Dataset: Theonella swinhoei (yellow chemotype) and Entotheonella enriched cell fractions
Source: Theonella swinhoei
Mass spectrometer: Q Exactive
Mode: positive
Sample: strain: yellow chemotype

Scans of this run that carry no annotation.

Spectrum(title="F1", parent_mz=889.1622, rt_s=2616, productMz=np.array([133.0861,149.0235,150.0265,157.1225,167.0341,175.1332,227.2005,228.2040,229.2068,230.2091,233.1746,259.1686,276.0284,299.0610,307.2633,328.9033,338.1891,339.1966,341.3049,342.3069,355.8910,356.8991,357.2086,358.2113,359.0279,372.8940,375.2190,382.8786,383.8851,387.2054,443.2711,444.2751,468.0189,502.9025,521.3152,689.4468]), intensity=np.array([15,65,6,11,6,23,100,77,29,6,9,5,5,8,12,8,8,7,32,6,5,10,40,8,6,22,10,16,14,6,24,13,6,5,10,5]))

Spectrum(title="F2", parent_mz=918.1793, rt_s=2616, productMz=np.array([133.0859,135.1172,149.0234,157.1224,173.0597,175.1331,192.0079,218.9952,221.9608,227.2003,233.1746,239.9711,245.1578,259.1694,260.1719,266.9579,299.0616,307.2629,336.1756,338.1902,339.1981,339.8958,341.3045,342.3080,356.2113,357.2086,358.2117,375.2197,378.2886,378.7899,415.2490,447.1492,505.2244,512.4101,528.4293,530.4210]), intensity=np.array([32,8,70,17,10,40,9,9,16,33,16,14,13,32,10,14,12,21,10,17,23,11,64,16,11,100,9,31,22,15,9,8,20,11,10,51]))

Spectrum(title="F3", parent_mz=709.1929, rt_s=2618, productMz=np.array([149.0234,157.1223,159.1381,171.1381,175.1329,176.1365,199.1691,227.2005,228.2041,233.1745,255.2317,307.2630,338.3412,341.3045,342.3080,381.2971,393.2977]), intensity=np.array([12,12,3,6,31,4,8,100,12,14,7,6,8,10,3,5,5]))

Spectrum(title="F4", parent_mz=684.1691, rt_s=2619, productMz=np.array([149.0234,157.1224,167.0342,167.0557,171.1380,175.1330,223.0638,225.0427,227.2005,228.2041,233.1746,255.2318,256.2351,285.0096,299.0615,307.2634,310.3103,312.3259,313.3290,327.1947,341.3047,342.3073,343.1936,355.0698,356.0703,356.2117,357.2095,359.0283,360.0285,372.8941,419.2297,447.2929,505.3351,563.3771,621.4189,679.4600]), intensity=np.array([54,23,6,11,8,56,10,15,40,7,27,16,7,22,19,11,15,100,29,8,28,6,6,21,6,7,11,50,14,9,10,8,8,9,11,11]))

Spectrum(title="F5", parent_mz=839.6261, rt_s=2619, productMz=np.array([117.0913,118.0946,123.1170,133.0861,149.0234,150.0268,157.1223,167.0338,175.1330,176.1366,213.9652,227.2003,233.1741,255.2312,256.9301,258.9297,276.9400,299.0613,307.2633,339.1962,341.3047,357.2086,358.2115,359.0279,375.2185,389.2507,413.2744,416.1461,447.3384,449.3411,505.3315,563.3770,621.4176,679.4620,737.5071,795.5431]), intensity=np.array([74,5,6,20,100,7,24,9,50,5,5,27,17,5,9,13,9,7,13,8,17,29,7,7,9,4,6,9,6,6,6,6,6,9,8,9]))

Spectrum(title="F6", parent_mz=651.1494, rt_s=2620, productMz=np.array([149.0234,157.1224,159.1378,167.0344,169.0262,171.1381,175.0743,175.1329,176.1363,177.1128,199.1691,211.9763,227.2004,233.1745,234.1778,236.8775,252.8719,254.8882,255.2318,264.0656,285.0093,291.2160,295.9977,299.0614,304.0989,307.2632,309.2784,341.3048,355.0690,357.2074,359.0275,362.1393,382.8787,383.8855,557.1848,621.4183]), intensity=np.array([67,41,9,7,8,17,8,100,12,7,13,10,37,46,8,9,8,11,7,10,8,10,7,8,7,14,11,22,7,8,9,13,9,34,11,7]))

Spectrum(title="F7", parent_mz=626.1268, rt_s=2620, productMz=np.array([130.1592,133.0862,149.0234,157.1224,175.1329,223.0632,225.0426,227.2004,233.1746,285.0094,299.0612,341.3047,355.0696,359.0280,563.3771]), intensity=np.array([4,5,25,11,25,7,4,100,10,12,10,4,18,8,4]))

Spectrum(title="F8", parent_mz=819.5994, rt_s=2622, productMz=np.array([171.1380,175.1331,211.9766,219.1746,227.2002,233.1748,267.2683,285.0089,299.0611,301.1402,307.2630,308.2664,315.1208,317.1366,336.1729,337.1810,338.1919,339.1990,341.3047,342.3084,355.0691,356.2127,357.2094,358.2132,359.0280,375.2205,393.2979,427.2447,428.2474,429.2609,430.2654,433.2469,493.2762,679.4594,737.5024,795.5427]), intensity=np.array([37,37,9,10,15,17,15,12,17,24,48,12,9,12,10,10,9,14,100,22,15,11,44,13,18,11,13,59,26,92,25,14,11,10,13,14]))

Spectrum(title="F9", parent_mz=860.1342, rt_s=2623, productMz=np.array([123.1171,127.1121,133.0861,149.0235,150.0267,157.1224,167.0341,173.0598,175.1331,211.9765,218.9947,221.9609,227.2004,233.1743,239.9713,246.9901,266.9587,299.0622,305.1305,307.2630,336.1738,338.1893,339.1968,341.3051,342.3083,356.2138,357.2087,358.2126,361.1927,362.1957,375.2197,417.2555,418.2593,426.3733,473.3185,505.2251]), intensity=np.array([6,6,23,92,10,15,10,6,30,6,6,6,12,10,7,9,24,9,9,17,7,5,14,27,6,7,60,7,100,18,15,59,15,8,15,10]))

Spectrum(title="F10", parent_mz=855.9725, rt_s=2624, productMz=np.array([199.1691,223.0624,225.0419,227.2005,228.2041,233.1745,283.2634,285.0095,299.0617,300.0634,307.2631,308.2665,309.2787,339.1969,341.3048,355.0702,356.0701,357.0677,357.2089,359.0281,360.0288,361.0257,413.2698,416.1470,443.2713,467.2480,485.2541,495.3020,496.3042,563.3752,597.3843,679.4645,737.5076,783.5612,795.5450,853.5850]), intensity=np.array([12,9,12,100,17,28,9,14,28,11,43,9,9,10,35,20,13,14,31,24,13,16,19,15,28,9,16,18,10,10,10,9,10,10,11,51]))

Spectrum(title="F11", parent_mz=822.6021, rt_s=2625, productMz=np.array([115.0756,117.0913,119.0858,121.1014,123.1169,127.1119,129.0549,133.0859,147.0652,149.0233,150.0269,157.1223,167.0340,171.1379,175.1329,184.0735,195.0834,227.2004,228.2041,233.1737,267.2690,299.0619,307.2628,311.2937,318.7919,336.8017,341.3044,342.3091,357.2091,359.0291,363.7902,381.7990,408.7880,426.7962,429.2602,430.2647]), intensity=np.array([63,57,12,8,6,7,7,18,6,100,7,17,10,21,30,7,6,94,10,10,6,10,22,16,6,10,28,8,19,7,6,10,6,11,8,11]))

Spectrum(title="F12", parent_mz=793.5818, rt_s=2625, productMz=np.array([111.0445,113.0601,115.0757,117.0914,127.1120,129.0548,133.0861,147.0653,149.0234,150.0267,157.1224,167.0340,175.1330,197.1537,227.2008,233.1747,249.0424,255.2318,263.0578,291.0892,307.2627,319.0110,321.0066,339.1976,341.3049,344.9902,346.9861,357.2086,358.2118,375.2195,457.1161,505.2246,506.2294,569.2426]), intensity=np.array([3,7,20,23,4,5,5,4,100,8,6,11,13,4,4,5,3,8,5,4,4,11,4,9,3,9,4,34,9,8,4,9,3,3]))

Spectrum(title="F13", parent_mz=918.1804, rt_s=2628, productMz=np.array([133.0861,135.1169,149.0234,157.1223,173.0597,175.0760,175.1332,177.1124,203.1069,219.1737,225.0429,227.2004,228.2043,233.1743,245.1577,259.1693,260.1727,266.9585,299.0619,307.2632,339.1977,341.3043,342.3092,357.2086,358.2126,359.0274,375.2200,378.2893,378.7911,447.1526,505.2226,528.4307,530.4210,559.3607,795.5419,911.6302]), intensity=np.array([52,10,51,32,20,11,68,11,19,11,12,50,15,25,11,100,32,13,19,40,19,55,12,65,11,16,16,12,12,11,13,15,36,22,11,11]))

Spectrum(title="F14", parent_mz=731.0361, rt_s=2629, productMz=np.array([227.2005,233.1747,234.1780,251.1855,255.2318,264.0652,291.2164,299.0616,307.2630,308.2668,309.2785,323.2575,338.3416,339.3452,341.3047,342.3079,355.0693,357.2090,359.0291,362.1380,367.2678,381.2971,393.2984,394.3024,405.2126,413.2697,447.2932,472.2340,473.2372,505.3320,563.3758,621.4185,679.4614,712.5199,728.9981,729.5061]), intensity=np.array([45,100,13,10,45,12,24,21,55,12,16,11,70,40,81,20,14,20,17,15,12,11,22,10,13,17,13,61,21,12,15,15,18,15,26,35]))

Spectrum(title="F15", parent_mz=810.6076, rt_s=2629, productMz=np.array([113.0601,115.0757,117.0914,121.1016,123.1171,127.1120,129.0550,133.0861,133.1009,135.1169,147.0654,149.0234,150.0270,157.1223,167.0339,171.1377,173.0597,175.1330,185.0804,199.1689,227.2005,233.1748,255.2312,299.0611,307.2632,311.2950,323.2596,341.3052,357.2104,393.2976,394.3007,407.3314,439.3375,441.2968,444.2581,447.1504]), intensity=np.array([25,57,57,5,5,19,9,18,4,4,8,100,4,21,9,5,4,40,5,5,17,15,5,4,14,5,4,11,6,19,4,7,4,10,4,7]))

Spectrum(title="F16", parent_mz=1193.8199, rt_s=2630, productMz=np.array([87.0447,89.0603,95.0861,105.0339,113.0601,149.0234,150.0269,171.0053,189.0160,301.1408,302.1445,357.2086,375.2198,413.2661,414.2693]), intensity=np.array([4,7,3,5,13,24,5,9,12,44,7,9,3,100,25]))

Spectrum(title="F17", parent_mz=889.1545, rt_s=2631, productMz=np.array([133.0860,149.0234,157.1223,173.0596,175.1330,199.1689,225.0432,227.2005,228.2039,229.2066,230.2086,233.1741,255.2316,256.2351,299.0619,307.2628,339.1973,341.3049,357.2081,358.2114,359.0290,372.8942,375.2185,383.8855,387.2058,443.2715,444.2746,521.3167,689.4418]), intensity=np.array([10,26,9,4,18,5,4,100,77,31,7,7,5,4,5,9,4,10,14,3,5,5,4,4,3,10,6,6,4]))

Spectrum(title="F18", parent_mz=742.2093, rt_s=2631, productMz=np.array([157.1224,159.1378,167.0556,175.1330,225.0424,227.2005,228.2038,233.1747,285.0095,291.2163,299.0616,300.0624,307.2629,336.1743,338.1903,341.3047,342.3084,344.9747,355.0697,356.2112,357.2088,359.0283,375.2210,381.2972,382.3005,383.3032,401.2838,413.2682,430.2475,447.2935,505.3348,531.2552,563.3765,621.4180,679.4599,737.5013]), intensity=np.array([37,9,13,100,11,65,11,44,16,11,46,14,21,11,14,55,10,9,19,14,34,39,10,72,59,12,12,27,20,10,11,10,10,10,12,12]))

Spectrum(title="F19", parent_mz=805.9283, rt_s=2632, productMz=np.array([171.0053,175.1330,189.0161,227.2005,233.1746,301.1408,302.1443,307.2628,339.1975,341.3047,357.2084,358.2114,413.2662,414.2693,415.2722]), intensity=np.array([4,8,6,14,4,32,12,6,4,4,13,11,100,62,12]))

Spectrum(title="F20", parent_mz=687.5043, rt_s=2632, productMz=np.array([223.0638,225.0422,227.2005,228.2037,233.1747,255.2317,264.0647,285.0094,286.0097,291.2163,299.0616,300.0628,307.2630,309.2266,310.3110,341.3047,342.3088,355.0697,356.0705,357.0690,359.0283,360.0292,361.0264,362.0264,362.1380,367.2683,419.2290,447.2931,505.3344,531.2566,532.2576,563.3765,621.4191,679.4585,685.4857,687.5044]), intensity=np.array([26,23,70,13,100,29,15,44,14,24,40,17,39,16,16,61,16,55,26,20,86,43,42,12,14,15,16,13,15,41,18,14,12,15,38,21]))

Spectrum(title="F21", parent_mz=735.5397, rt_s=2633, productMz=np.array([108.0861,109.1016,111.1172,113.0601,115.0757,117.0913,123.1171,133.0861,137.1325,149.0234,151.1481,157.1223,174.9922,175.1329,227.2004,233.1745,249.2577,267.2680,268.2715,285.2785,341.3048,342.3081,343.3108]), intensity=np.array([4,17,9,5,27,34,12,4,7,18,3,8,4,13,19,5,4,22,5,9,100,27,4]))

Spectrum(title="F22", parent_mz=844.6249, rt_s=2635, productMz=np.array([175.1330,177.1122,227.2005,228.2039,229.2067,233.1746,260.9265,299.0604,307.2631,308.2662,323.2574,338.1898,341.3047,342.3081,355.2149,357.2086,361.1944,375.2187,411.3619,412.3597,426.3721,438.3922,455.4004,503.2302,531.2598,533.2185]), intensity=np.array([14,3,100,69,21,8,3,4,15,3,3,4,17,3,9,11,7,4,10,9,7,4,8,4,4,4]))

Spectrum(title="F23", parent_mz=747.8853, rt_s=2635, productMz=np.array([157.1223,159.1380,167.0342,175.1330,176.1363,184.0735,197.1536,227.2005,233.1748,255.2316,266.9586,291.2162,299.0618,307.2630,311.2941,341.3048,342.3069,355.0695,357.2098,359.0278,360.0849,361.0270,363.9397,401.1241,413.2687,416.1473,417.1505,418.1447,456.2565,457.2642,458.2672,505.3345,531.2548,621.4192,679.4616,737.5030]), intensity=np.array([25,7,6,65,8,12,9,23,31,18,10,7,10,16,21,24,6,7,10,9,8,6,8,14,8,100,24,8,6,46,13,6,6,7,7,7]))

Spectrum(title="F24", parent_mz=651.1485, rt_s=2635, productMz=np.array([149.0234,150.0266,157.1224,158.1260,159.1380,171.1380,173.1178,175.0758,175.1330,176.1362,199.1693,211.9763,227.2005,233.1747,234.1780,236.8778,251.1850,252.8719,254.8883,255.2321,264.0654,266.9588,285.0097,291.2162,295.9973,299.0615,304.0992,307.2629,309.2786,341.3047,355.0695,359.0288,362.1391,382.8778,383.8859,531.2561]), intensity=np.array([51,6,40,5,9,14,5,6,100,10,8,9,23,40,5,10,6,9,10,7,9,5,6,9,6,7,6,12,7,11,5,7,11,8,30,6]))

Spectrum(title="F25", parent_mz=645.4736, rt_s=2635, productMz=np.array([135.1171,149.0234,157.1224,159.1381,167.0341,171.1378,173.0596,173.1173,174.0721,175.1329,176.1364,193.9655,211.9766,227.2005,233.1745,234.1783,251.1848,253.1411,264.0652,291.2164,304.0972,305.1037,307.2625,309.2267,341.3054,357.2095,362.1392,389.2502,413.2667,420.1801,447.2926,505.3350,563.3767,621.4175,622.4186,643.4661]), intensity=np.array([5,32,39,8,4,5,5,6,5,100,9,5,7,10,47,6,4,4,11,9,8,5,14,4,11,8,12,11,6,5,14,14,14,17,6,29]))

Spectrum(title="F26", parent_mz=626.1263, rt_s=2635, productMz=np.array([133.0862,149.0234,150.0268,157.1224,167.0339,175.1329,223.0634,225.0426,227.2005,233.1744,252.8721,254.8886,255.2319,283.2623,285.0094,299.0617,307.2625,341.3040,355.0693,359.0273,362.1388,383.8859,531.2570,532.2588]), intensity=np.array([5,43,4,12,5,30,7,4,100,12,6,5,4,3,12,10,3,4,19,7,3,11,14,4]))

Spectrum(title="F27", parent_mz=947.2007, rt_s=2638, productMz=np.array([133.0860,135.1172,149.0233,157.1223,173.0597,175.1329,177.1120,203.1070,209.1166,219.1015,219.1742,225.0418,227.2002,233.1744,237.1115,259.1691,260.1722,299.0608,307.2633,339.1980,341.3047,357.2081,358.2123,359.0270,375.2203,411.1419,412.1455,413.1399,484.1715,485.1766,486.1721,505.2229,531.2566,532.2598,559.3569,563.3755]), intensity=np.array([50,14,94,35,20,83,13,21,17,24,31,16,37,28,42,86,15,28,35,21,31,68,20,15,20,53,15,14,100,47,23,21,41,13,13,12]))

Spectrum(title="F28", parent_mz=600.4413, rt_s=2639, productMz=np.array([175.1330,176.1364,227.2006,228.2041,233.1747,255.2318,264.0643,291.2163,299.0609,300.0620,301.0584,307.2635,319.0114,341.3047,344.9904,357.2085,367.2701,389.2509,413.2669,447.2924,505.3340,553.2387,563.3770,598.4378,600.4420]), intensity=np.array([39,4,9,3,19,9,3,5,4,3,4,5,5,6,5,4,3,6,7,8,9,3,7,100,9]))

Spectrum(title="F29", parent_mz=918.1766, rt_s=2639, productMz=np.array([133.0861,149.0235,157.1224,173.0599,175.1332,203.1068,204.1103,219.1741,227.2005,228.2040,233.1746,259.1692,260.1727,261.1749,299.0613,307.2630,341.3052,357.2094,530.4210,531.2588,559.3596]), intensity=np.array([13,13,6,5,14,17,4,4,24,8,5,100,31,4,5,9,7,9,9,5,5]))

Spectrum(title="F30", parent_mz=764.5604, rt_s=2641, productMz=np.array([113.0600,115.0756,117.0912,149.0232,157.1223,167.0338,175.1328,393.2971,394.3004]), intensity=np.array([4,12,14,100,3,15,6,28,8]))

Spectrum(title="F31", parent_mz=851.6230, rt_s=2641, productMz=np.array([121.1015,123.1172,133.0861,149.0235,150.0268,157.1224,167.0342,167.0556,173.0597,175.1332,219.1745,223.0637,225.0427,227.2006,228.2038,233.1744,241.1793,285.0095,286.0096,299.0616,300.0622,301.0588,303.0202,307.2631,323.2576,341.3054,355.0698,356.0703,357.0686,357.2090,358.2122,359.0283,360.0288,373.0799,495.2998,531.2563]), intensity=np.array([7,7,29,100,8,24,12,12,8,39,11,31,26,64,8,15,7,41,10,65,15,7,8,26,7,9,63,21,8,26,18,55,12,7,22,13]))

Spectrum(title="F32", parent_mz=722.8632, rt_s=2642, productMz=np.array([157.1223,159.1380,171.1380,173.1174,175.1329,176.1367,195.0836,199.1693,213.1849,227.2005,228.2040,233.1746,251.1844,255.2318,264.0650,299.0613,301.1406,307.2628,309.2785,311.2941,312.2968,335.3059,341.3048,362.1385,389.1610,390.1665,393.2981,413.2664,414.2701,447.1498,447.2922,462.1873,505.3344,563.3756,621.4200,679.4616]), intensity=np.array([39,10,23,7,100,9,7,34,19,73,9,41,7,28,8,8,10,22,7,47,9,8,11,7,10,9,14,36,9,10,9,10,8,8,10,11]))

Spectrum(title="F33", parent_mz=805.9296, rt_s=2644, productMz=np.array([171.0052,175.1329,189.0160,227.2004,233.1746,301.1408,302.1441,307.2626,357.2083,358.2119,413.2661,414.2691,415.2720]), intensity=np.array([4,8,6,8,4,32,12,4,5,4,100,59,12]))

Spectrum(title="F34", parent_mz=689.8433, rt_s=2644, productMz=np.array([149.0234,150.0267,157.1224,159.1380,167.0341,175.1330,176.1363,227.2005,233.1745,234.1779,264.0652,291.2163,299.0617,301.1416,304.0966,307.2629,309.2786,341.3046,355.0707,356.2117,357.2092,359.0275,360.0288,361.0265,362.1383,381.2966,389.2502,413.2667,447.2927,505.3339,531.2564,532.2606,563.3763,621.4180,679.4606,680.4626]), intensity=np.array([57,9,36,10,6,100,10,17,45,6,9,10,12,13,6,18,6,18,7,7,10,10,6,7,9,7,9,17,13,14,16,7,13,13,14,6]))

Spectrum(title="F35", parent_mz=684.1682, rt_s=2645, productMz=np.array([149.0234,157.1223,159.1379,167.0341,167.0556,175.1329,176.1363,223.0635,225.0428,227.2005,233.1746,239.0946,255.2316,264.0649,285.0096,291.2166,299.0613,307.2632,312.3259,327.1942,341.3048,343.1950,355.0695,356.0712,356.2115,357.2090,359.0281,360.0289,419.2305,447.2931,505.3346,531.2567,563.3771,621.4191,668.4927,679.4604]), intensity=np.array([85,42,9,10,13,100,11,12,22,60,45,10,19,8,31,11,27,22,12,8,18,8,30,9,9,12,71,19,12,10,11,30,13,14,9,15]))

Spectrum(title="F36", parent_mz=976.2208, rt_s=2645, productMz=np.array([135.0806,135.1170,145.1012,149.0234,157.1224,159.1383,167.0701,171.1378,173.0594,175.0756,175.1332,177.1125,195.0818,219.1017,219.1744,227.2005,228.2041,233.1741,259.1694,283.2628,284.2662,299.0622,307.2640,323.2575,337.1788,341.3035,357.2083,359.0273,361.1916,375.2161,411.1416,417.2560,484.1727,485.1757,531.2563,532.2587]), intensity=np.array([8,17,14,85,37,8,12,18,27,13,58,19,16,12,21,100,24,32,33,39,14,28,44,16,12,25,45,15,15,17,22,8,36,12,30,8]))

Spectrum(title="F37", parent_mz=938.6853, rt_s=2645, productMz=np.array([133.0861,149.0233,157.1225,173.0597,175.1332,193.0689,195.0839,221.9611,225.0421,227.2006,239.9717,259.1701,266.9583,299.0611,301.1248,302.1334,307.2628,330.1652,333.0967,341.3041,343.1715,356.2169,357.1885,358.1955,359.0290,371.2039,374.1544,386.2270,389.1598,390.1673,416.1473,418.1998,430.2168,462.1889,476.1753,531.2554]), intensity=np.array([29,38,10,12,17,11,51,17,9,30,13,7,11,12,6,16,18,7,10,17,10,8,13,80,8,8,22,21,38,13,10,7,100,23,9,12]))

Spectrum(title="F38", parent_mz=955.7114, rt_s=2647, productMz=np.array([133.0861,149.0234,157.1224,171.1379,173.0597,175.1329,193.0683,195.0840,199.1690,227.2005,228.2043,233.1743,255.2316,259.1704,283.2629,284.2654,299.0610,307.2632,341.3044,357.2118,389.1598,390.1631,401.1232,416.1470,417.1508,429.2328,430.2366,431.2343,531.2557,532.2602,533.2581,534.2604,566.4669,599.2825,649.5191,651.5331]), intensity=np.array([15,25,8,32,5,15,5,15,6,100,11,7,9,6,34,8,7,10,10,7,14,7,6,41,12,67,23,7,42,65,28,8,6,9,7,9]))

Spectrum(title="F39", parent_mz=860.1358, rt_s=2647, productMz=np.array([121.1012,123.1170,133.0860,133.1017,135.1169,149.0235,157.1224,167.0341,173.0593,175.1330,177.1120,219.1739,225.0416,227.2008,228.2035,233.1747,259.1701,266.9585,299.0609,305.1311,307.2629,308.2660,341.3049,357.2084,359.0293,361.1927,362.1956,375.2192,413.2663,417.2552,418.2588,426.3735,473.3181,474.3187,531.2555,795.5434]), intensity=np.array([6,6,29,5,5,55,20,8,8,36,5,6,6,16,7,12,7,7,9,9,21,5,14,16,5,100,21,5,6,60,16,8,19,6,7,5]))

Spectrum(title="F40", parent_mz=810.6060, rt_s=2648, productMz=np.array([113.0601,115.0757,116.0787,117.0913,118.0946,121.1013,123.1171,125.0963,127.1120,129.0548,133.0861,147.0652,149.0234,150.0267,157.0133,157.1223,159.1381,163.0388,167.0338,171.1378,173.0594,175.1330,176.1364,185.0805,199.1689,227.2005,228.2041,233.1747,291.2141,299.0624,307.2632,309.2789,341.3038,393.2973,407.3326,441.2969]), intensity=np.array([19,56,3,66,3,3,3,3,19,7,14,4,100,4,3,20,4,4,10,4,4,42,3,4,4,30,5,20,3,5,12,3,3,15,7,7]))
